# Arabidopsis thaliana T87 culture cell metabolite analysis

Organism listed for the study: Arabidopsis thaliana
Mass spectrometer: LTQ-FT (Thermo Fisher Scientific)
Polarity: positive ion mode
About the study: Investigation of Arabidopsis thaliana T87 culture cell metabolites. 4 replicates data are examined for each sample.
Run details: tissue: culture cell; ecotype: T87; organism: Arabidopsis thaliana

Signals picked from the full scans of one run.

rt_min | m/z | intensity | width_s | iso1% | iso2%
5.82 | 606.636 | 5.1e4 | 6 | - | -
5.82 | 280.818 | 4.6e4 | 8 | - | -
5.84 | 690.598 | 5.4e4 | 8 | - | -
5.84 | 522.675 | 5.2e4 | 7 | - | -
5.84 | 850.490 | 4.7e4 | 6 | - | -
5.84 | 852.487 | 4.5e4 | 6 | - | -
5.85 | 692.596 | 7.6e4 | 8 | - | -
5.85 | 448.742 | 7.3e4 | 10 | - | -
5.85 | 776.557 | 6.6e4 | 8 | - | -
5.85 | 364.780 | 6.3e4 | 11 | - | -
5.85 | 944.479 | 6.0e4 | 5 | - | -
5.85 | 860.518 | 4.9e4 | 10 | - | -
5.85 | 450.740 | 4.7e4 | 10 | - | -
5.85 | 774.559 | 4.7e4 | 8 | - | -
5.85 | 366.777 | 4.3e4 | 5 | - | -
5.85 | 694.593 | 4.3e4 | 8 | - | -
5.87 | 532.703 | 1.1e5 | 11 | - | -
5.87 | 700.627 | 1.1e5 | 6 | - | -
5.87 | 616.665 | 1.1e5 | 6 | - | -
5.87 | 534.701 | 7.4e4 | 10 | - | -
5.87 | 942.479 | 4.3e4 | 7 | - | -
5.88 | 542.732 | 2.5e5 | 5 | - | -
5.88 | 290.847 | 1.9e5 | 5 | - | -
5.88 | 702.625 | 1.1e5 | 6 | - | -
5.88 | 786.586 | 1.0e5 | 5 | - | -
5.88 | 784.588 | 9.5e4 | 5 | - | -
5.88 | 618.663 | 7.6e4 | 10 | - | -
5.88 | 206.886 | 7.5e4 | 10 | - | -
5.88 | 870.547 | 7.4e4 | 6 | - | -
5.88 | 954.508 | 7.1e4 | 5 | - | -
5.88 | 868.548 | 6.2e4 | 6 | - | -
5.88 | 292.845 | 5.9e4 | 6 | - | -
5.88 | 952.510 | 4.8e4 | 5 | - | -
5.88 | 788.582 | 4.0e4 | 5 | - | -
5.90 | 710.656 | 2.5e5 | 4 | - | -
5.90 | 458.771 | 1.9e5 | 5 | - | -
5.90 | 626.694 | 1.8e5 | 5 | - | -
5.90 | 374.809 | 1.8e5 | 5 | - | -
5.90 | 794.617 | 1.5e5 | 4 | - | -
5.90 | 544.731 | 1.3e5 | 5 | - | -
5.90 | 628.692 | 1.1e5 | 5 | - | -
5.90 | 712.653 | 1.1e5 | 5 | - | -
5.90 | 460.769 | 9.7e4 | 5 | - | -
5.90 | 878.578 | 7.5e4 | 5 | - | -
5.90 | 796.615 | 7.1e4 | 5 | - | -
5.90 | 962.540 | 6.4e4 | 4 | - | -
5.90 | 880.576 | 6.1e4 | 4 | - | -
5.90 | 376.807 | 5.9e4 | 6 | - | -
5.90 | 872.544 | 4.3e4 | 5 | - | -
5.90 | 290.844 | 4.0e4 | 6 | - | -
5.91 | 964.537 | 4.8e4 | 4 | - | -
5.91 | 287.163 | 4.7e4 | 8 | - | -
5.94 | 266.160 | 5.8e4 | 5 | - | -
6.03 | 338.254 | 4.2e4 | 7 | - | -
6.08 | 705.186 | 7.2e4 | 7 | 32 | -
6.08 | 399.145 | 5.3e4 | 9 | - | -
6.09 | 381.080 | 6.7e4 | 17 | - | -
6.09 | 219.026 | 4.1e4 | 6 | - | -
6.17 | 295.113 | 6.3e4 | 7 | - | -
6.19 | 396.260 | 5.9e4 | 7 | - | -
6.19 | 328.124 | 4.5e4 | 9 | - | -
6.20 | 652.231 | 2.3e5 | 8 | 27 | -
6.20 | 543.133 | 7.7e4 | 9 | 20 | -
6.25 | 455.108 | 9.8e4 | 5 | 21 | -
6.28 | 352.270 | 9.6e4 | 10 | 17 | -
6.28 | 260.112 | 5.3e4 | 5 | - | -
6.29 | 564.214 | 2.4e6 | 9 | 22 | 4
6.29 | 455.117 | 7.9e5 | 11 | 16 | 9
6.29 | 520.224 | 7.8e5 | 5 | 20 | 3
6.29 | 871.271 | 5.4e5 | 6 | 34 | 9
6.29 | 980.367 | 2.5e5 | 6 | 41 | 14
6.29 | 282.107 | 1.8e5 | 9 | 21 | -
6.29 | 520.213 | 1.1e5 | 5 | 19 | -
6.29 | 855.296 | 9.7e4 | 7 | 33 | -
6.29 | 282.109 | 9.0e4 | 9 | 23 | -
6.29 | 282.105 | 8.6e4 | 9 | 44 | -
6.29 | 439.143 | 8.0e4 | 12 | - | -
6.29 | 282.104 | 7.5e4 | 8 | 30 | -
6.29 | 871.239 | 7.0e4 | 6 | 35 | -
6.29 | 435.635 | 5.2e4 | 6 | - | -
6.29 | 1068.384 | 4.9e4 | 9 | - | -
6.29 | 227.558 | 4.6e4 | 11 | - | -
6.34 | 417.161 | 5.4e4 | 12 | - | -
6.37 | 434.187 | 8.2e4 | 13 | 20 | -
6.37 | 797.234 | 7.4e4 | 14 | - | -
6.37 | 906.331 | 4.6e4 | 11 | - | -
6.39 | 832.294 | 7.3e4 | 5 | 26 | -
6.39 | 490.167 | 6.4e4 | 8 | 23 | -
6.39 | 446.187 | 5.3e4 | 13 | - | -
6.39 | 249.205 | 4.1e4 | 9 | - | -
6.40 | 490.177 | 4.0e5 | 8 | 22 | -
6.40 | 381.080 | 1.2e5 | 10 | - | -
6.42 | 723.197 | 1.5e5 | 8 | 27 | -
6.43 | 702.268 | 4.9e4 | 7 | - | -
6.43 | 685.241 | 4.4e4 | 6 | - | -
6.52 | 427.096 | 5.2e4 | 6 | - | -
6.52 | 294.264 | 5.0e4 | 14 | - | -
6.54 | 249.206 | 5.5e4 | 15 | - | -
6.55 | 695.273 | 9.8e4 | 5 | - | -
6.55 | 272.133 | 4.3e4 | 4 | - | -
6.57 | 445.203 | 2.7e5 | 5 | 21 | -
6.57 | 293.063 | 7.5e4 | 7 | - | -
6.57 | 402.161 | 4.6e4 | 5 | - | -
6.58 | 533.220 | 1.1e5 | 5 | - | -
6.58 | 547.164 | 7.0e4 | 5 | - | -
6.58 | 635.181 | 6.6e4 | 4 | - | -
6.58 | 614.251 | 6.4e4 | 4 | - | -
6.60 | 723.197 | 1.9e5 | 15 | 34 | -
6.60 | 1044.384 | 1.6e5 | 7 | 42 | -
6.60 | 1386.505 | 9.6e4 | 6 | 57 | -
6.60 | 1065.312 | 7.2e4 | 6 | - | -
6.60 | 1407.436 | 5.8e4 | 5 | - | -
6.60 | 509.208 | 4.7e4 | 4 | - | -
6.61 | 702.267 | 2.0e5 | 18 | 30 | -
6.61 | 272.134 | 1.0e5 | 7 | - | -
6.63 | 543.133 | 9.7e4 | 18 | - | -
6.63 | 705.186 | 4.4e4 | 5 | - | -
6.64 | 522.204 | 1.1e5 | 14 | - | -
6.66 | 381.074 | 8.7e4 | 5 | - | -
6.66 | 342.140 | 6.6e4 | 10 | - | -
6.66 | 383.078 | 4.7e4 | 12 | - | -
6.66 | 404.177 | 4.4e4 | 8 | - | -
6.67 | 360.145 | 1.0e5 | 12 | - | -
6.67 | 458.187 | 6.0e4 | 7 | - | -
6.69 | 325.114 | 3.1e5 | 5 | 18 | -
6.70 | 649.220 | 1.6e5 | 11 | 28 | -
6.70 | 707.223 | 1.6e5 | 12 | 21 | -
6.70 | 487.167 | 7.4e4 | 10 | - | -
6.70 | 504.193 | 5.8e4 | 11 | - | -
6.70 | 667.230 | 4.3e4 | 10 | - | -
6.72 | 381.080 | 5.8e5 | 12 | 14 | -
6.72 | 360.150 | 5.5e5 | 12 | 12 | -
6.72 | 325.113 | 3.2e5 | 8 | 18 | -
6.72 | 388.182 | 1.2e5 | 9 | 15 | -
6.72 | 365.106 | 1.1e5 | 12 | 16 | -
6.72 | 381.074 | 1.1e5 | 6 | - | -
6.72 | 325.109 | 6.9e4 | 9 | 15 | -
6.72 | 685.241 | 6.5e4 | 10 | - | -
6.75 | 343.124 | 7.4e4 | 10 | - | -
6.75 | 446.187 | 4.6e4 | 12 | - | -
6.75 | 1369.475 | 4.2e4 | 9 | - | -
6.78 | 684.257 | 6.2e4 | 14 | - | -
6.80 | 417.154 | 4.2e4 | 6 | - | -
6.81 | 560.163 | 1.1e5 | 5 | - | -
6.81 | 234.019 | 5.2e4 | 10 | - | -
6.83 | 391.121 | 1.9e6 | 7 | 14 | 8
6.83 | 429.077 | 1.5e5 | 6 | - | -
6.83 | 521.165 | 4.8e4 | 9 | - | -
6.84 | 391.114 | 2.9e5 | 7 | 17 | 55
6.86 | 586.178 | 5.2e5 | 5 | 18 | 16
6.86 | 624.134 | 1.8e5 | 5 | - | -
6.86 | 1239.443 | 6.8e4 | 7 | - | -
6.86 | 819.190 | 6.0e4 | 5 | - | -
6.86 | 771.193 | 4.5e4 | 7 | - | -
6.87 | 374.105 | 1.4e5 | 8 | - | -
6.87 | 608.160 | 5.9e4 | 6 | - | -
6.89 | 576.137 | 2.1e5 | 12 | - | -
6.89 | 897.323 | 1.1e5 | 8 | 34 | -
6.89 | 918.252 | 5.0e4 | 8 | - | -
6.90 | 555.207 | 2.8e5 | 9 | 23 | -
6.93 | 249.206 | 5.0e4 | 23 | - | -
6.95 | 717.261 | 1.1e5 | 6 | 33 | -
6.95 | 738.190 | 7.8e4 | 9 | - | -
6.96 | 522.204 | 3.0e5 | 7 | 13 | -
6.96 | 864.320 | 1.0e5 | 9 | 26 | -
6.96 | 1206.439 | 9.5e4 | 8 | - | -
6.98 | 543.133 | 2.3e5 | 8 | 24 | -
6.98 | 527.159 | 8.2e4 | 6 | - | -
6.98 | 1026.373 | 7.1e4 | 6 | - | -
6.99 | 294.263 | 4.5e4 | 15 | - | -
7.01 | 263.016 | 4.4e4 | 6 | - | -
7.02 | 1207.444 | 4.6e4 | 9 | - | -
7.05 | 381.080 | 1.3e5 | 15 | 20 | -
7.10 | 744.084 | 8.0e4 | 4 | - | -
7.13 | 664.118 | 4.7e5 | 6 | 30 | -
7.13 | 256.081 | 1.2e5 | 4 | - | -
7.13 | 484.117 | 1.2e5 | 5 | - | -
7.13 | 664.099 | 6.5e4 | 5 | - | -
7.13 | 332.058 | 4.7e4 | 5 | - | -
7.14 | 559.123 | 1.5e5 | 4 | - | -
7.14 | 875.168 | 1.1e5 | 4 | - | -
7.14 | 348.070 | 8.9e4 | 5 | - | -
7.14 | 332.060 | 4.2e4 | 6 | - | -
7.16 | 613.160 | 4.1e5 | 5 | 23 | 9
7.16 | 824.212 | 1.2e5 | 4 | - | -
7.16 | 307.083 | 1.1e5 | 5 | - | -
7.16 | 613.144 | 5.6e4 | 4 | - | -
7.16 | 266.232 | 4.5e4 | 10 | - | -
7.20 | 294.264 | 4.2e4 | 11 | - | -
7.22 | 460.203 | 5.1e4 | 9 | - | -
7.23 | 309.094 | 9.0e4 | 5 | - | -
7.25 | 519.143 | 1.1e5 | 8 | - | -
7.26 | 650.209 | 3.0e5 | 14 | 25 | -
7.26 | 366.285 | 7.0e4 | 9 | - | -
7.28 | 308.091 | 1.1e6 | 5 | 12 | 5
7.28 | 308.087 | 2.3e5 | 6 | - | -
7.29 | 615.176 | 2.9e5 | 10 | 22 | -
7.29 | 653.132 | 4.7e4 | 12 | - | -
7.29 | 922.259 | 4.2e4 | 5 | - | -
7.29 | 650.190 | 4.1e4 | 9 | - | -
